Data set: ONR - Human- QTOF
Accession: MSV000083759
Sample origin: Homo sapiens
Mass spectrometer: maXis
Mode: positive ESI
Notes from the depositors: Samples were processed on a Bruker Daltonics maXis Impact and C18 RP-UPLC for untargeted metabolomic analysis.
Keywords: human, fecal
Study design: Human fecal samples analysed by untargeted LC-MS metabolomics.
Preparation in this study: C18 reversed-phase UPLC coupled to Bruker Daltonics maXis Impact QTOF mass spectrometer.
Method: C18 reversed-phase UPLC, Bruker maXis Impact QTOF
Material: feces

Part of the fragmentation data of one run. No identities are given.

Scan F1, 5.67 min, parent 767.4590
m/z;Abundance [%]
303.1705;58
304.1738;10
332.1863;100
333.1897;21
350.1962;54
351.1979;20
457.2700;21
458.2715;5
475.2803;36
476.2844;13
604.3400;5
622.3489;19
623.3549;12
624.3623;6
749.4507;5

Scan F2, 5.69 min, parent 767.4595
m/z;Abundance [%]
303.1705;100
304.1753;18
332.1863;90
333.1874;17
350.1971;38
351.1993;5
457.2694;20
475.2797;19
476.2859;6
562.3278;7
578.3568;7
604.3381;7
622.3486;23
623.3492;11
749.4488;8
750.4497;6

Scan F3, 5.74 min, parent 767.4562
m/z;Abundance [%]
301.1568;9
303.1703;100
304.1758;19
332.1858;90
333.1896;24
348.1802;24
350.1964;40
351.2001;11
457.2700;16
475.2796;15
578.3617;11
604.3396;12
622.3493;78
623.3514;29
624.3594;12
747.4332;8
749.4500;9
765.4434;15

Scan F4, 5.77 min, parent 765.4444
m/z;Abundance [%]
303.1710;36
332.1848;25
348.1792;20
350.1974;9
495.2511;22
496.2507;8
513.2623;18
514.2684;7
620.3338;77
621.3346;25
622.3415;11
638.3431;100
639.3472;42
640.3488;11
745.4163;14
746.4265;6
749.4371;7
763.4329;25

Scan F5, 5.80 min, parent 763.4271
m/z;Abundance [%]
303.1712;9
332.1850;8
348.1808;9
495.2508;17
513.2573;26
514.2625;7
578.3175;5
602.3221;7
603.3182;4
620.3326;74
621.3337;25
622.3376;11
638.3418;100
639.3452;33
640.3498;9
745.4179;12
746.4253;9
763.4297;21

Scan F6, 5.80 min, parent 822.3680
m/z;Abundance [%]
301.1546;5
303.1642;4
315.1706;4
361.1178;22
362.1214;4
486.1992;100
487.2032;27
488.2061;5
530.1916;4
778.3825;12
820.3588;4
822.3657;64

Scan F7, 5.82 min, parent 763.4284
m/z;Abundance [%]
303.1763;14
304.1724;11
330.1696;19
348.1814;54
349.1811;12
350.1949;10
453.2340;10
455.2528;10
473.2661;11
495.2578;10
513.2615;16
620.3334;51
621.3338;19
622.3493;12
636.3211;9
638.3419;100
639.3483;26
763.4253;17

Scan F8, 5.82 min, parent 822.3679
m/z;Abundance [%]
126.0937;6
168.1041;5
301.1555;5
303.1693;8
319.1599;5
361.1167;19
362.1232;8
374.2331;13
392.2410;7
486.1998;100
487.2050;35
488.2073;4
511.2443;5
530.1896;5
778.3798;4
803.4389;7
806.4876;5
822.3712;65

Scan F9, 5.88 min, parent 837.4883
m/z;Abundance [%]
279.0906;8
303.1755;5
533.2844;4
595.3433;5
712.4109;7
835.4680;8
837.4946;100

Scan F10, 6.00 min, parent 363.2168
m/z;Abundance [%]
91.0528;5
93.0678;4
95.0843;8
105.0679;5
123.0434;61
135.0820;4
147.0791;5
149.0597;78
149.1335;5
150.0632;9
163.0744;100
164.0774;7
177.0905;19
217.1243;6
361.1985;4

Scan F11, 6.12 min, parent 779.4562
m/z;Abundance [%]
303.1699;5
364.2119;6
479.2548;8
497.2681;5
518.3367;6
560.3455;5
562.3266;20
576.3459;5
578.3611;26
579.3608;13
586.3415;6
604.3400;33
605.3378;7
622.3459;100
623.3510;45
624.3550;11
703.4384;5
747.4247;6

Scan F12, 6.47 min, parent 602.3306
m/z;Abundance [%]
122.0581;5
140.0703;8
152.0700;10
170.0810;10
188.0918;68
189.0970;5
206.1013;11
220.0374;9
299.2579;100
300.2629;24
500.2784;11
518.2886;26
519.2903;7
548.2982;5
566.3105;6

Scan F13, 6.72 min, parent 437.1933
m/z;Abundance [%]
98.9826;8
155.0099;11
173.0214;4
225.2213;5
268.2630;13
299.2582;100
300.2628;8
435.1918;4
437.1947;21

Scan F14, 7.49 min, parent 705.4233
m/z;Abundance [%]
89.0595;2
133.0867;4
166.0914;1
211.1487;1
227.2020;2
278.0942;1
319.2319;1
351.1856;1
389.2428;1
419.2239;1
421.2444;1
433.2608;1
451.2253;1
605.4207;4
702.4152;2
703.3876;2
703.4407;2
705.4225;100

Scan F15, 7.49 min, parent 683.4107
m/z;Abundance [%]
93.0693;2
95.0870;1
135.1133;2
176.9973;1
228.2036;1
247.2043;1
251.1274;1
355.2167;2
359.2941;1
463.3800;1
680.3459;1
680.3861;2
680.4283;1
680.4722;2
681.4149;3
681.4634;3
683.4075;100

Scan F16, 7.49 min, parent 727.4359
m/z;Abundance [%]
133.0849;3
177.1170;3
227.1338;3
227.2057;5
253.1124;4
271.1257;3
289.1427;5
295.1547;3
319.2196;2
353.1934;5
359.2936;2
371.2124;4
433.2374;4
649.4542;3
724.4402;4
724.4899;5
725.4445;7
727.4344;100

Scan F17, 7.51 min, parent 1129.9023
m/z;Abundance [%]
323.2747;5
341.2848;15
342.2886;4
359.2953;100
360.2983;25

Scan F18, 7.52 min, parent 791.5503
m/z;Abundance [%]
359.2979;11
397.2418;7
415.2523;47
416.2549;16
433.2630;56
434.2643;14
451.2740;100
452.2756;25
453.2797;8
455.3068;5
791.5499;67

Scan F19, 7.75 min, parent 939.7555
m/z;Abundance [%]
339.2222;14
345.2389;14
357.2327;26
358.2354;5
375.2430;13
639.4883;100
640.4920;41
641.4944;9

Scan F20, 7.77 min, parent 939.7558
m/z;Abundance [%]
339.2225;18
345.2388;27
357.2327;33
358.2361;7
375.2431;15
639.4883;100
640.4919;41
641.4940;9

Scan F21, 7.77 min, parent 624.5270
m/z;Abundance [%]
323.2567;100
324.2598;19
622.0298;12

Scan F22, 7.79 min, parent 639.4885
m/z;Abundance [%]
321.2118;22
322.2141;4
339.2215;88
340.2256;16
343.2233;4
357.2321;100
358.2362;18
375.2431;42
376.2466;9
639.4889;26

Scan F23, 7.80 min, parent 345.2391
m/z;Abundance [%]
81.0683;5
95.0872;7
109.1025;8
133.0277;25
133.0636;7
145.0635;8
151.0392;24
159.0455;5
161.0577;7
173.0615;13
266.2834;7
267.2856;5
296.3333;9
326.3062;6
326.3409;15
327.3434;5
343.2204;11
345.2376;100

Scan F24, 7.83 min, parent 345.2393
m/z;Abundance [%]
95.0840;7
106.0874;4
145.0631;5
145.1015;4
151.0397;18
163.0770;5
173.0599;7
240.2314;5
266.2889;8
284.2681;6
296.3356;7
297.3374;8
325.2080;4
326.3419;16
328.2323;5
343.2250;27
345.2391;100

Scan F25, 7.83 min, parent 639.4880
m/z;Abundance [%]
321.2124;22
322.2126;5
337.2081;13
339.2220;96
340.2258;20
341.2157;5
343.2234;30
344.2249;5
345.2394;5
355.2161;24
356.2166;5
357.2320;100
358.2356;25
373.2256;19
375.2418;34
376.2457;14
637.4707;9
639.4875;29

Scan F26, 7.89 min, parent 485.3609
m/z;Abundance [%]
147.1194;4
149.1338;2
161.0583;2
165.0888;4
205.1222;3
313.2790;2
321.2752;15
322.2800;3
343.2227;5
355.2203;2
373.2264;3
424.3629;2
482.3389;3
482.3717;4
483.2556;2
483.3384;5
483.3790;6
485.3605;100

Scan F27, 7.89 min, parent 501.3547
m/z;Abundance [%]
133.1054;2
181.0836;2
299.2069;2
321.2530;3
373.2215;2
485.3247;2
498.3636;6
499.3291;8
499.3754;22
501.3548;100

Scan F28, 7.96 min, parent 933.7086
m/z;Abundance [%]
337.2059;7
343.2228;90
355.2169;18
373.2274;10
635.4565;100
636.4598;39
637.4627;10

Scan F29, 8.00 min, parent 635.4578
m/z;Abundance [%]
214.1412;7
321.2407;17
327.2876;7
337.1187;6
337.2061;43
338.2112;14
343.2223;13
355.2160;100
356.2222;23
357.2186;7
373.2261;40
374.2283;11
507.3311;11
632.4170;9
632.4829;5
633.3406;5
633.4247;22
635.4540;30

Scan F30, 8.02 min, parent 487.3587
m/z;Abundance [%]
95.0855;1
107.0840;1
109.1002;1
175.1482;1
217.1221;1
257.1819;1
309.2859;1
343.2236;2
373.2274;1
484.3572;1
485.2948;2
485.3608;20
487.3579;100

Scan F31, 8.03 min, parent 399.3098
m/z;Abundance [%]
105.0701;4
115.9626;2
311.2925;5
312.3000;2
337.2084;3
343.2192;10
355.2154;3
399.3100;100

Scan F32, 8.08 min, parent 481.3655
m/z;Abundance [%]
95.0861;4
98.9853;3
119.0871;3
123.0460;4
137.0618;4
147.1153;4
151.0773;4
165.0945;3
203.1404;4
397.2781;3
479.3391;5
479.3856;4
479.4265;3
481.3680;100

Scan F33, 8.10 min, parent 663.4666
m/z;Abundance [%]
83.0839;1
121.1028;1
137.0562;1
213.1174;1
237.1122;1
313.2771;1
319.1617;1
341.2848;1
343.2166;4
525.3192;1
647.4127;1
648.3993;1
661.3610;1
661.4371;2
663.4661;100

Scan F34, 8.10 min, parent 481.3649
m/z;Abundance [%]
165.0876;3
319.2619;3
343.2261;3
397.3073;3
443.3625;3
478.3729;3
479.2277;3
479.3147;13
479.3463;15
481.3636;100

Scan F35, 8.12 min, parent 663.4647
m/z;Abundance [%]
133.1014;1
296.0536;2
317.2139;1
337.2073;1
343.2213;2
352.2221;1
449.2466;1
661.4211;3
661.5381;2
663.4654;100

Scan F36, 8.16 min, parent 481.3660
m/z;Abundance [%]
133.1002;4
149.1327;4
159.0929;2
191.1077;3
231.1723;2
283.1808;3
449.2690;5
461.2644;3
463.3506;4
478.3472;3
479.3167;20
481.3658;100

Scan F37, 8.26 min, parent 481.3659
m/z;Abundance [%]
123.0417;1
140.0685;1
175.0838;1
193.1232;1
263.0564;1
366.2988;1
397.3055;1
451.3546;1
463.3586;2
464.3563;1
465.3339;2
465.3689;1
478.3355;1
479.3139;22
481.3656;100

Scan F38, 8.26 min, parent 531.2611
m/z;Abundance [%]
120.9659;2
123.0415;1
140.0695;1
143.1177;1
164.0083;2
309.2027;1
319.1111;1
375.1745;1
529.3494;3
529.4745;1
531.2620;100

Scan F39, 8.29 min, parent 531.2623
m/z;Abundance [%]
109.1019;1
120.9659;1
143.1194;1
164.0076;1
197.1926;1
233.1170;1
303.1842;1
313.2800;1
319.1066;1
375.1714;2
376.1776;1
431.2321;1
515.2349;1
515.3716;1
529.2900;1
529.3503;2
529.4687;1
531.2619;100

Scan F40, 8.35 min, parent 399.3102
m/z;Abundance [%]
105.0708;4
184.0703;4
283.1147;5
311.2971;100
312.2979;23
399.3077;81

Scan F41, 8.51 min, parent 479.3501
m/z;Abundance [%]
95.0837;3
137.0615;16
251.0484;8
252.0515;10
307.1113;6
308.1187;6
353.2634;3
364.1815;4
419.3153;3
461.2245;2
461.3452;6
463.3620;3
465.3653;3
477.2124;3
477.2590;9
477.3265;9
477.4424;3
479.3484;100

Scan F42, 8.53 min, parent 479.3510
m/z;Abundance [%]
107.0867;3
135.1181;3
137.0599;9
165.0898;4
177.0901;2
221.1131;2
251.0468;6
252.0495;5
279.0712;2
308.1143;4
364.1767;5
462.3503;3
463.3549;3
465.3750;3
477.2250;3
477.2934;8
477.4259;3
479.3485;100

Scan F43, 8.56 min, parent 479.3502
m/z;Abundance [%]
137.0601;3
165.0919;4
199.1131;3
213.1259;4
251.0487;4
252.0525;4
308.1153;7
364.1781;5
416.3509;3
464.3857;7
477.2931;5
477.3279;7
479.3493;100

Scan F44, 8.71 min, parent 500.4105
m/z;Abundance [%]
140.0678;4
454.4055;81
455.4091;30
456.4152;7
497.3549;3
500.4106;100

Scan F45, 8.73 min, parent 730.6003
m/z;Abundance [%]
128.0702;8
379.2830;19
712.5881;100
713.5908;50
714.5962;14

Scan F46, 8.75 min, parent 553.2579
m/z;Abundance [%]
143.1176;5
419.1859;7
550.4568;4
550.6299;84
551.6337;41
553.2574;100

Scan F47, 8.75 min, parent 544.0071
m/z;Abundance [%]
89.0599;4
109.1009;4
125.1335;3
142.9375;4
148.0600;7
157.0823;3
166.0865;4
197.0798;4
311.2965;3
386.3044;3
424.2769;4
541.3936;5
542.3950;3
544.0069;100

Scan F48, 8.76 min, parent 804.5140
m/z;Abundance [%]
89.0599;2
133.0864;2
203.1015;1
300.2269;1
325.2036;2
329.1639;1
379.2826;3
380.3018;1
387.1933;1
415.1919;1
429.2804;1
471.3392;1
513.3696;1
801.5084;2
801.5569;2
802.5303;2
804.5144;100

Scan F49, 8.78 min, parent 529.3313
m/z;Abundance [%]
89.0610;6
118.0459;5
119.0876;12
142.0264;22
313.2628;4
321.2436;8
377.2153;5
480.4221;20
481.4240;12
512.4389;6
526.4314;23
527.2130;4
527.2575;6
527.3345;7
527.4291;12
529.3306;100

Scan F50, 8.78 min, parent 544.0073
m/z;Abundance [%]
95.0842;9
97.1031;5
119.0825;5
121.1009;9
123.0419;6
142.9393;9
424.2894;9
510.4111;5
541.3871;9
541.5393;6
542.3854;7
544.0046;100

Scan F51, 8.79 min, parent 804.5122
m/z;Abundance [%]
133.0854;2
181.0877;2
188.1017;2
325.2153;2
351.2269;2
355.2601;3
379.2822;11
380.2884;4
413.2624;2
499.3150;2
738.4710;4
738.9728;2
801.5017;4
801.5566;5
802.4941;2
802.5764;2
804.5132;100

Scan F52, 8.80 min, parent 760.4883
m/z;Abundance [%]
89.0574;1
133.0871;1
144.0809;1
166.0912;1
177.1117;2
221.1416;1
325.2144;1
333.1884;1
758.5225;1
758.5721;1
760.4875;100

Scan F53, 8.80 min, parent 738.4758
m/z;Abundance [%]
133.0866;1
166.0910;1
177.1123;1
325.2115;1
556.4567;1
735.4652;1
736.4832;1
738.4744;100

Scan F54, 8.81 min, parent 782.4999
m/z;Abundance [%]
325.2137;3
337.2531;2
355.2643;46
356.2697;14
357.2800;23
358.2818;4
373.2767;8
449.3429;2
711.5383;2
716.4575;3
716.9673;3
738.4689;2
779.4868;3
779.5487;10
780.5514;5
782.4999;100

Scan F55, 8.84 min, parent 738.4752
m/z;Abundance [%]
133.0868;1
166.0926;1
177.1121;1
485.3593;1
735.5223;4
736.5242;2
738.4737;100

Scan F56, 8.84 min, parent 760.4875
m/z;Abundance [%]
126.0221;2
144.0781;1
159.1147;3
237.1065;2
357.2837;3
485.3652;6
486.3621;2
498.4279;7
499.4335;2
694.4490;8
694.9456;6
695.4493;2
716.4661;4
716.9559;2
717.4574;2
757.4511;2
758.5042;2
760.4860;100

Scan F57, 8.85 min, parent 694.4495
m/z;Abundance [%]
133.0869;1
691.4963;1
692.4970;1
694.4476;100

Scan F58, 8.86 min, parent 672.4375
m/z;Abundance [%]
89.0598;1
133.0851;1
177.1122;1
637.4376;1
669.4274;1
672.4352;100

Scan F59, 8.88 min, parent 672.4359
m/z;Abundance [%]
89.0611;1
133.0863;1
672.4351;100

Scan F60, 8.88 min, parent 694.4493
m/z;Abundance [%]
89.0596;1
133.0856;1
144.0776;1
177.1116;1
377.2143;1
691.4979;6
692.5007;3
694.4479;100

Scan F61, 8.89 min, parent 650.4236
m/z;Abundance [%]
89.0605;1
133.0858;2
177.1144;1
647.4727;2
648.4758;1
650.4227;100

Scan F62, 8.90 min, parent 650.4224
m/z;Abundance [%]
133.0850;1
144.0771;1
647.4048;1
647.4714;5
648.4772;2
650.4219;100

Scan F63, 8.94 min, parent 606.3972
m/z;Abundance [%]
89.0602;1
133.0858;2
144.0772;1
177.1137;1
301.2102;1
325.2124;4
326.2144;1
351.2283;2
603.4434;6
604.3804;1
604.4487;2
606.3958;100

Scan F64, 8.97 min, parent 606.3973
m/z;Abundance [%]
89.0602;1
123.0428;1
133.0856;1
137.0582;1
165.0908;1
166.0898;1
197.0799;1
283.2639;1
325.2130;1
351.2285;1
544.3463;1
603.3666;1
603.4442;6
604.3941;1
604.4478;3
606.3959;100

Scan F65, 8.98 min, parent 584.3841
m/z;Abundance [%]
89.0601;1
133.0870;2
144.0790;1
177.1136;1
301.2125;1
302.2139;1
311.2942;1
325.2121;4
326.2160;1
333.1999;1
359.2208;1
411.1903;1
558.0141;1
581.3886;1
582.3868;1
584.3827;100

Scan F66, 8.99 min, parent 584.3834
m/z;Abundance [%]
89.0607;1
133.0857;2
184.0734;1
325.2132;2
333.1973;1
359.2177;1
361.2319;1
558.0197;1
565.3831;1
581.3732;2
581.5407;1
582.3816;1
584.3825;100

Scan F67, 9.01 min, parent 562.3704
m/z;Abundance [%]
133.0889;1
137.0594;1
140.0676;1
146.1197;1
165.0916;1
177.1124;1
281.2988;1
282.2792;4
299.3069;1
310.3109;3
311.3142;1
337.2310;1
559.1312;2
559.3665;1
559.4169;5
560.1304;2
560.4210;3
562.3695;100

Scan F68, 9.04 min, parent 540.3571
m/z;Abundance [%]
109.1015;3
142.0266;10
223.0658;4
265.2519;4
282.2823;2
285.0085;3
355.0706;3
437.2715;3
449.2373;2
508.2476;2
509.2922;4
537.2844;50
537.3701;6
537.4451;2
538.2902;32
538.3634;3
538.4089;2
540.3564;100

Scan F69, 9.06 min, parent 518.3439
m/z;Abundance [%]
93.0686;2
123.0423;2
137.0591;2
149.0468;2
209.0784;2
211.0937;6
267.1264;2
299.0623;3
313.2766;3
441.3707;2
469.4258;3
470.4368;4
471.4453;2
501.3855;2
515.3326;2
515.3804;12
516.4025;6
518.3428;100

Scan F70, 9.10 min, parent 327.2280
m/z;Abundance [%]
69.0701;7
82.0725;5
88.0750;5
95.0866;10
97.0649;5
97.1023;6
107.0862;10
110.1048;6
111.1173;5
123.1164;5
135.1175;17
149.1305;11
167.1450;5
284.2959;11
327.2280;100

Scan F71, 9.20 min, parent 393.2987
m/z;Abundance [%]
67.0550;4
79.0555;6
97.0992;4
145.1000;6
147.1176;11
155.0811;5
159.1131;5
172.1261;4
209.0796;4
223.0973;4
235.1513;4
305.2465;9
335.2246;4
391.2343;5
393.2997;100

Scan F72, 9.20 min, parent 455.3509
m/z;Abundance [%]
109.1002;4
121.1018;4
123.0410;6
131.0854;3
133.1023;4
137.0581;4
145.1082;4
151.0755;3
172.0500;9
209.0827;6
223.0938;3
237.1129;4
305.2802;3
452.3125;9
452.4029;3
453.2023;4
453.3328;3
455.3499;100

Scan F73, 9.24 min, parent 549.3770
m/z;Abundance [%]
121.1026;1
123.0425;1
131.1178;2
140.0670;1
151.0759;1
164.0698;1
165.0931;5
189.1633;1
195.0971;1
211.0947;5
267.1209;3
271.1153;1
297.1994;2
298.3469;6
376.3908;1
546.4390;2
547.3790;8
549.3763;100

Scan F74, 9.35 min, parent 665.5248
m/z;Abundance [%]
311.2948;9
312.2907;8
506.4991;6
524.5043;100
525.5089;38
526.5154;6
663.4660;5
